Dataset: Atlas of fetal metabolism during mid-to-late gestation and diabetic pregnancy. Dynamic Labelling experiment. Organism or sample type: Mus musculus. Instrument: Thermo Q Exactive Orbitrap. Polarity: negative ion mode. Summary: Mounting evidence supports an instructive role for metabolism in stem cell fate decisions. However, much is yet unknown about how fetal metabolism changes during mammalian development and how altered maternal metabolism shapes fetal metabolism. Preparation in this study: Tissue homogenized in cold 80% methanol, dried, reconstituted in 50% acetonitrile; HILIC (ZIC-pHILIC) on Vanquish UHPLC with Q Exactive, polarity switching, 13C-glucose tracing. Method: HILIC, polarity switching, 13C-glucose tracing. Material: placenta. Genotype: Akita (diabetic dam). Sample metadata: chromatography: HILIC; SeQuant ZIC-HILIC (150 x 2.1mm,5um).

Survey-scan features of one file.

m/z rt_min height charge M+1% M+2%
173.0917 7.83 5.4e4 - - -
445.9732 7.83 5.2e4 - - -
188.0098 7.83 5.0e4 - - -
530.1032 7.83 3.7e4 - - -
459.9885 7.83 2.8e4 - - -
670.1630 7.83 2.6e4 - - -
164.0102 7.83 2.2e4 - - -
152.0451 7.83 1.9e4 - - -
451.0383 7.83 1.8e4 - - -
172.0611 7.83 1.5e4 - - -
109.0280 7.83 1.4e4 - - -
183.1013 7.83 1.4e4 - - -
73.0281 7.89 1.6e5 - - -
190.0166 7.89 1.4e5 - - -
345.0091 7.89 8.1e4 - - -
188.9380 7.89 6.2e4 - - -
138.0271 7.89 6.1e4 - - -
173.9561 7.89 5.3e4 - - -
337.0545 7.89 4.5e4 - - -
155.9454 7.89 4.3e4 - - -
648.1970 7.89 4.2e4 - - -
174.9533 7.89 4.0e4 - - -
80.0103 7.89 3.7e4 - - -
246.1448 7.89 3.4e4 - - -
313.0516 7.89 3.2e4 - - -
348.1398 7.89 2.9e4 - - -
156.9426 7.89 2.8e4 - - -
230.0212 7.89 2.7e4 - - -
294.9025 7.89 2.5e4 - - -
184.9665 7.89 1.5e4 - - -
278.0330 7.94 1.9e5 - - -
216.1341 7.94 1.5e5 - - -
120.9793 7.94 9.1e4 - - -
192.0167 7.94 9.1e4 - - -
232.9235 7.94 7.0e4 - - -
315.0403 7.94 5.3e4 - - -
272.0020 7.94 4.5e4 - - -
329.0291 7.94 4.4e4 - - -
383.1179 7.94 2.6e4 - - -
206.9487 7.94 2.3e4 - - -
